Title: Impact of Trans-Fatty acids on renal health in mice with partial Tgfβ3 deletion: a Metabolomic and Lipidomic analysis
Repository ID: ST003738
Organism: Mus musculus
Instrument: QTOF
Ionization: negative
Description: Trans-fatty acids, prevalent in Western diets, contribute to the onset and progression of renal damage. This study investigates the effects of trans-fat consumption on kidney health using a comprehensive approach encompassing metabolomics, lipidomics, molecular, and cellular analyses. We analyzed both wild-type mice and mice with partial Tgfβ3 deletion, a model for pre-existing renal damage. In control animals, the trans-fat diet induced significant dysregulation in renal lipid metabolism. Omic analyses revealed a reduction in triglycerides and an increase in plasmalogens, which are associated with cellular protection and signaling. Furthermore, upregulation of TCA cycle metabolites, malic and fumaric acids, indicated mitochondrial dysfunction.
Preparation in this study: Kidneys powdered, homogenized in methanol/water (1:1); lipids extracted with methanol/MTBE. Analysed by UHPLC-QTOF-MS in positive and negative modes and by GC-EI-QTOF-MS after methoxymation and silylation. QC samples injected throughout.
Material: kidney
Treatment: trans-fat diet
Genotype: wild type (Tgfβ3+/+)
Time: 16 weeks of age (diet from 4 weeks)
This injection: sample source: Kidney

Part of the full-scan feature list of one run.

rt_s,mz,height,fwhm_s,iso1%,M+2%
45,128.034,4.1e4,8,7,-
45,214.047,4.0e4,8,6,-
45,195.049,2.7e4,7,-,-
45,166.831,2.5e4,5,-,-
45,193.813,2.4e4,5,-,-
45,163.837,1.8e4,5,-,-
45,161.840,1.8e4,5,-,-
45,167.019,1.6e4,6,-,-
45,198.806,1.2e4,4,-,-
45,196.809,9.0e3,4,-,-
45,157.012,8.3e3,5,-,-
45,485.085,8.3e3,5,22,-
45,383.108,8.1e3,5,-,-
45,507.067,7.8e3,6,-,-
45,282.082,7.6e3,7,-,-
45,249.020,7.5e3,4,-,-
45,133.013,6.7e3,10,-,-
45,528.106,6.2e3,5,36,18
45,200.803,6.1e3,4,-,-
45,523.040,6.0e3,7,-,-
45,420.032,5.9e3,6,-,-
45,336.059,5.5e3,8,-,-
45,631.138,5.0e3,4,-,-
45,203.797,4.9e3,4,-,-
45,544.079,4.3e3,5,41,-
46,185.021,2.4e5,8,5,-
46,381.109,1.0e5,6,-,-
46,218.101,3.2e4,6,9,-
46,152.994,2.8e4,8,-,-
46,292.071,2.7e4,7,15,41
46,245.042,1.2e4,8,9,-
46,332.017,1.2e4,6,-,-
46,146.080,6.8e3,9,-,-
46,347.991,6.6e3,7,-,-
46,165.834,5.3e3,4,-,-
47,242.079,3.0e5,10,8,2
47,125.871,1.6e5,6,2,64
47,110.984,9.4e4,9,1,-
47,78.958,2.5e4,13,-,-
47,273.908,2.3e4,6,-,-
